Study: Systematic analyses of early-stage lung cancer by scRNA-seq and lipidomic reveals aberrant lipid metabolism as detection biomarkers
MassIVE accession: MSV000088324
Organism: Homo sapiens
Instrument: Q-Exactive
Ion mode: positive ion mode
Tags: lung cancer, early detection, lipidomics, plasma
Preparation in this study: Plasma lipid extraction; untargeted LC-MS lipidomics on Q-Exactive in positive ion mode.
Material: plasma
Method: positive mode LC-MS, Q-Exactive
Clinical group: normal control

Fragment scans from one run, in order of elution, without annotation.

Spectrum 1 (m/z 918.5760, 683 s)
[86.0972,19]
[125.0002,11]
[184.0737,100]
[185.0773,5]
[918.5817,13]

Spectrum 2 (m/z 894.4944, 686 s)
[86.0972,21]
[91.9292,10]
[125.0004,12]
[184.0737,100]
[185.0772,5]
[894.4930,13]

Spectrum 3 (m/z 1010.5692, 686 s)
[86.0972,21]
[91.9283,9]
[91.9346,5]
[125.0003,16]
[184.0737,100]
[185.0770,5]
[974.5837,5]

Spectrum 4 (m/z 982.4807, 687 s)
[86.0972,26]
[91.9297,9]
[125.0001,13]
[184.0738,100]
[185.0773,4]
[198.0896,8]
[982.4783,18]

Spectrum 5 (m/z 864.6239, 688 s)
[60.0817,5]
[86.0971,19]
[91.9286,4]
[125.0001,10]
[184.0738,100]
[185.0771,4]
[806.5660,14]
[807.5715,4]

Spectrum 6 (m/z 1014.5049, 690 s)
[86.0973,20]
[125.0002,15]
[184.0738,100]
[185.0772,6]
[1014.5076,10]

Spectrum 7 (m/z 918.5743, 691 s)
[86.0972,19]
[125.0002,11]
[184.0738,100]
[918.5789,13]

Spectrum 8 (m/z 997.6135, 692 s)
[86.0972,26]
[91.9285,9]
[125.0002,14]
[184.0737,100]
[185.0778,7]
[979.5989,17]

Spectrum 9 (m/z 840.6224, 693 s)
[86.0972,16]
[125.0002,8]
[184.0737,100]
[782.5706,13]
[783.5750,4]

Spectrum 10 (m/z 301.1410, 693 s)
[91.9285,14]
[91.9347,6]
[98.9761,3]
[102.0917,4]
[105.9174,3]
[106.0658,6]
[173.7980,3]
[301.1422,100]

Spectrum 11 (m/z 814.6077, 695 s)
[59.0612,5]
[86.0971,14]
[91.9335,5]
[125.0002,6]
[184.0737,100]
[756.5533,13]
[757.5566,4]

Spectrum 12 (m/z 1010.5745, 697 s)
[86.0971,21]
[125.0003,12]
[184.0737,100]

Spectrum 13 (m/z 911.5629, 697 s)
[81.0705,5]
[86.0972,22]
[91.0549,5]
[93.0704,5]
[124.9999,15]
[184.0737,100]
[185.0770,4]
[651.5340,26]
[652.5378,4]

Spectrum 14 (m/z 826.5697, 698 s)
[86.0972,17]
[125.0002,11]
[184.0737,100]
[826.5771,9]

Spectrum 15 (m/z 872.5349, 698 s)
[86.0972,23]
[91.9317,8]
[125.0001,10]
[146.9821,9]
[184.0738,100]
[621.4816,5]
[804.5518,10]
[805.5562,5]
[872.5315,9]

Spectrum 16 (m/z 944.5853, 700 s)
[86.0971,25]
[91.9337,4]
[125.0000,13]
[184.0738,100]

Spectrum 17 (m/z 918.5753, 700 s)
[86.0972,20]
[125.0003,12]
[184.0737,100]
[918.5773,15]

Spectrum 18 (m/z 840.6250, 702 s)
[86.0972,18]
[125.0002,9]
[184.0738,100]
[782.5713,13]

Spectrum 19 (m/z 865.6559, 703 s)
[86.0971,23]
[91.9321,9]
[125.0003,11]
[184.0738,100]
[185.0778,5]

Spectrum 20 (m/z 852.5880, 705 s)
[60.0817,4]
[86.0972,18]
[125.0002,11]
[184.0737,100]
[185.0770,4]
[784.5858,8]

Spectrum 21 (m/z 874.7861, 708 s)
[86.0972,23]
[91.9269,5]
[91.9330,17]
[125.0003,9]
[146.9824,4]
[184.0738,100]
[185.0779,4]

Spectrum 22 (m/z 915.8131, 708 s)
[86.0973,28]
[91.9334,25]
[125.0004,14]
[184.0736,100]
[469.3344,11]
[879.3401,4]

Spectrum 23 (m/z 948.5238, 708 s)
[86.0972,22]
[125.0004,12]
[184.0737,100]
[185.0768,7]
[948.5132,6]

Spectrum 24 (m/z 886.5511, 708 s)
[86.0972,26]
[91.9311,9]
[125.0002,13]
[184.0738,100]
[198.0901,5]
[886.5474,18]

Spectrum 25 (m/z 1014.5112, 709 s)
[86.0972,23]
[125.0003,13]
[184.0738,100]
[185.0773,6]
[1014.5114,13]

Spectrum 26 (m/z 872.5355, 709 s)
[86.0972,19]
[91.9306,25]
[125.0001,5]
[146.9822,5]
[184.0737,100]
[872.5303,12]

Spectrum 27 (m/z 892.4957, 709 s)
[86.0972,23]
[125.0000,11]
[184.0737,100]
[185.0772,9]
[892.4923,12]

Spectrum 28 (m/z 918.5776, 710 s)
[86.0972,20]
[125.0002,11]
[184.0738,100]
[185.0773,5]
[918.5775,15]

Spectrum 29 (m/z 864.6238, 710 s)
[86.0972,18]
[125.0002,9]
[184.0738,100]
[806.5701,14]
[807.5734,5]

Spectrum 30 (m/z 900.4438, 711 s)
[86.0972,21]
[125.0001,10]
[184.0737,100]
[900.4330,5]

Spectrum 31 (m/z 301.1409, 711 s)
[59.0614,2]
[81.0706,2]
[91.9302,8]
[102.0917,3]
[106.0657,5]
[301.1424,100]

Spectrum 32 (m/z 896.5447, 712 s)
[71.0737,5]
[86.0972,51]
[91.9312,24]
[92.0623,5]
[95.0865,4]
[125.0009,9]
[146.9821,60]
[184.0739,100]
[185.0768,5]
[645.4852,42]
[646.4879,16]
[769.4830,5]
[828.5511,78]
[829.5550,35]

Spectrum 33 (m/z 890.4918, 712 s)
[86.0972,26]
[125.0004,12]
[184.0738,100]
[185.0777,5]
[832.5954,7]

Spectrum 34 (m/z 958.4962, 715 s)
[86.0971,39]
[91.9320,23]
[125.0004,7]
[146.9821,13]
[184.0737,100]
[407.1363,4]
[550.3295,5]
[645.4800,6]
[828.5535,11]
[900.4410,10]
[958.5018,25]

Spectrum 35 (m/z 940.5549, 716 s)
[71.0738,6]
[86.0972,38]
[91.9318,28]
[113.0417,5]
[125.0007,5]
[132.9053,16]
[146.9824,26]
[184.0740,100]
[671.5228,8]
[685.5387,49]
[686.5427,13]
[809.5526,7]
[881.4767,8]
[940.5554,35]

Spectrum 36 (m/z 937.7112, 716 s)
[86.0972,21]
[125.0002,11]
[132.9052,10]
[184.0738,100]
[806.5710,23]
[807.5751,9]

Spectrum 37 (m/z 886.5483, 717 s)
[86.0972,22]
[124.9999,8]
[146.9821,7]
[184.0737,100]
[185.0771,5]
[645.4832,5]
[828.5514,15]
[829.5403,5]

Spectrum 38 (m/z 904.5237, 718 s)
[86.0972,36]
[91.9315,17]
[125.0000,11]
[184.0738,100]
[185.0774,8]

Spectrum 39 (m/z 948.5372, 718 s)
[86.0971,24]
[125.0001,14]
[184.0738,100]
[185.0772,7]

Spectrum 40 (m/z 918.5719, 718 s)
[86.0972,19]
[125.0002,10]
[184.0737,100]
[918.5770,15]

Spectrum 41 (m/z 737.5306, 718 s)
[86.0972,13]
[91.9308,8]
[104.1078,4]
[125.0004,7]
[184.0738,100]
[554.4707,14]
[737.5342,11]

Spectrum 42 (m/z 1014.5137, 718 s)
[86.0972,21]
[91.9297,5]
[125.0003,13]
[184.0737,100]
[185.0766,6]
[1014.5139,14]

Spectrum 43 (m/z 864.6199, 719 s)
[86.0972,18]
[125.0002,11]
[184.0737,100]
[806.5702,15]
[807.5751,5]

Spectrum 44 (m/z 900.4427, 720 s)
[86.0972,21]
[125.0003,11]
[184.0737,100]
[185.0772,6]
[900.4409,7]

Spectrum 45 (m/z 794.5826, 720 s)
[86.0973,23]
[125.0002,11]
[184.0738,100]

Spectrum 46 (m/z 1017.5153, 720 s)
[86.0971,22]
[125.0000,11]
[184.0736,100]
[185.0769,6]
[1017.5038,7]

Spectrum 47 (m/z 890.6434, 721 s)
[86.0972,28]
[125.0002,11]
[184.0737,100]
[185.0776,4]
[832.5912,11]
[833.5917,5]

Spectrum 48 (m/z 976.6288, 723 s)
[86.0972,17]
[91.9330,5]
[125.0002,9]
[184.0737,100]
[918.5762,21]
[919.5751,8]

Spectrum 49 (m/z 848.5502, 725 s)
[86.0972,34]
[125.0003,11]
[146.9820,16]
[184.0738,100]
[629.5122,13]
[630.5150,4]
[789.4811,4]
[848.5513,12]

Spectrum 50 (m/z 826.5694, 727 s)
[86.0972,17]
[125.0002,9]
[184.0737,100]
[826.5735,11]

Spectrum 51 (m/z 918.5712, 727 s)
[86.0971,20]
[125.0002,11]
[184.0736,100]
[918.5764,13]

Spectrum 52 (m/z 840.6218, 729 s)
[86.0972,16]
[125.0003,9]
[184.0737,100]
[782.5715,11]

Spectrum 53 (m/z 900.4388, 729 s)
[86.0972,20]
[91.9328,4]
[125.0002,13]
[184.0737,100]
[900.4362,6]

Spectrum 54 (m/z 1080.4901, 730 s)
[86.0972,25]
[125.0001,17]
[184.0737,100]
[185.0772,7]
[1080.5027,22]

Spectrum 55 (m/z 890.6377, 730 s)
[86.0971,17]
[125.0001,10]
[184.0737,100]
[832.5866,15]
[833.5894,7]

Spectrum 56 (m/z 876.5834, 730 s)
[86.0972,19]
[91.9287,4]
[125.0001,13]
[184.0737,100]
[185.0777,5]

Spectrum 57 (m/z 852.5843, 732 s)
[86.0972,17]
[125.0002,11]
[184.0737,100]
[852.5912,5]

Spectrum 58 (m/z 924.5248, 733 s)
[86.0971,22]
[91.9310,8]
[125.0001,14]
[184.0736,100]
[185.0771,6]
[924.5267,9]

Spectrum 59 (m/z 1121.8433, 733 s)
[86.0971,9]
[91.9324,7]
[125.0003,4]
[161.8842,5]
[184.0740,54]
[291.2339,6]
[311.2948,100]
[312.2987,23]
[355.7721,5]
[437.4971,5]
[533.9965,5]
[666.4822,6]
[725.5537,7]
[1121.8501,61]

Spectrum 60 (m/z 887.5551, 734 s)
[86.0972,18]
[125.0003,11]
[184.0737,100]
[185.0772,8]
[341.3051,6]
[627.5367,13]
[628.5387,5]
[828.5820,7]

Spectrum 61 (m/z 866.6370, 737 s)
[86.0971,21]
[125.0002,11]
[184.0736,100]
[185.0773,5]
[808.5848,13]
[809.5885,4]

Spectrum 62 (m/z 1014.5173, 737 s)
[86.0971,18]
[125.0002,14]
[184.0737,100]
[185.0776,4]
[1014.5220,11]

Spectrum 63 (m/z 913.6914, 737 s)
[86.0972,17]
[125.0001,11]
[184.0737,100]
[782.5705,21]
[783.5800,6]

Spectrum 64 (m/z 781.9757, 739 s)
[86.0972,19]
[125.0002,11]
[184.0737,100]

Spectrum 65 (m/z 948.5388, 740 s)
[86.0971,19]
[125.0002,13]
[184.0736,100]
[185.0778,4]
[948.5320,9]

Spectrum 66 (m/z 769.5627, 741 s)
[86.0971,18]
[125.0002,10]
[184.0737,100]

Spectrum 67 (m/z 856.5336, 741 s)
[86.0972,20]
[125.0002,10]
[184.0737,100]
[185.0773,4]
[784.5869,5]

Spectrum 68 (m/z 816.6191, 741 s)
[86.0971,16]
[125.0002,9]
[184.0736,100]
[758.5706,14]
[759.5746,5]

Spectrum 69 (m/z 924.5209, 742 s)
[86.0972,20]
[125.0002,12]
[184.0737,100]
[185.0772,6]
[924.5248,11]

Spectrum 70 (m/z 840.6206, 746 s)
[86.0972,17]
[125.0002,9]
[184.0737,100]
[782.5705,13]
[783.5745,4]

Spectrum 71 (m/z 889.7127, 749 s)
[86.0971,16]
[125.0003,7]
[184.0737,100]
[185.0767,4]
[629.5506,4]
[758.5701,13]
[759.5709,4]

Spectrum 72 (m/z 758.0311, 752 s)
[86.0972,18]
[125.0002,9]
[184.0737,100]

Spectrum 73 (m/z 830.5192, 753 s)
[86.0972,26]
[125.0002,11]
[146.9821,10]
[184.0737,100]

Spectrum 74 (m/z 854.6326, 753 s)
[86.0972,20]
[125.0003,11]
[184.0737,100]
[185.0772,4]
[854.6382,6]

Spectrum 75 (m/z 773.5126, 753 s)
[86.0972,20]
[125.0002,11]
[184.0737,100]
[198.0894,7]

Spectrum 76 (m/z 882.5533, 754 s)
[86.0972,22]
[125.0002,12]
[184.0737,100]
[185.0773,7]

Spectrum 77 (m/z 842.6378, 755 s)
[86.0972,17]
[125.0002,9]
[184.0737,100]
[784.5865,14]
[785.5888,5]

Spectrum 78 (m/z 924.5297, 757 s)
[86.0972,19]
[125.0003,12]
[184.0738,100]
[185.0777,5]
[924.5250,11]

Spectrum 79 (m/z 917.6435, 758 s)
[86.0972,19]
[104.1076,4]
[125.0003,11]
[184.0738,100]
[185.0766,6]
[785.5881,4]
[899.6160,6]

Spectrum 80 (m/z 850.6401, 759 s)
[86.0972,18]
[125.0002,9]
[184.0737,100]
[792.5916,12]
[793.5942,5]

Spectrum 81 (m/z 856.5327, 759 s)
[86.0972,19]
[125.0002,11]
[184.0737,100]
[185.0773,7]

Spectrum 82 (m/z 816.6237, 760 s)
[86.0972,16]
[125.0002,8]
[184.0737,100]
[361.2746,4]
[758.5708,15]
[759.5737,5]

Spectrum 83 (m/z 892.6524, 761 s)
[86.0972,18]
[125.0002,10]
[184.0737,100]
[834.6022,15]
[835.6064,6]

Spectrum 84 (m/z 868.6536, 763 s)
[86.0972,17]
[125.0002,9]
[184.0737,100]
[810.6016,16]
[811.6073,5]

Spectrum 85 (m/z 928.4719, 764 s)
[86.0972,20]
[125.0002,11]
[184.0738,100]
[185.0773,4]
[928.4752,10]

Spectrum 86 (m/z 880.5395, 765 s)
[86.0972,24]
[125.0003,10]
[184.0738,100]
[185.0777,5]

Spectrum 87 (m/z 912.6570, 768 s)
[86.0972,19]
[91.9314,5]
[125.0003,11]
[184.0737,100]
[854.6060,16]
[855.6059,7]

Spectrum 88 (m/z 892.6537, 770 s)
[86.0971,17]
[125.0003,9]
[184.0737,100]
[834.6027,16]
[835.6068,7]

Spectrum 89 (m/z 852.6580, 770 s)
[86.0972,15]
[125.0002,8]
[184.0737,100]
[794.6065,13]

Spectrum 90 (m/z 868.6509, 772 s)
[86.0972,16]
[125.0002,9]
[184.0737,100]
[810.6021,15]
[811.6049,6]

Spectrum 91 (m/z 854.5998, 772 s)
[86.0972,17]
[125.0003,11]
[184.0738,100]
[185.0774,4]
[854.6094,10]
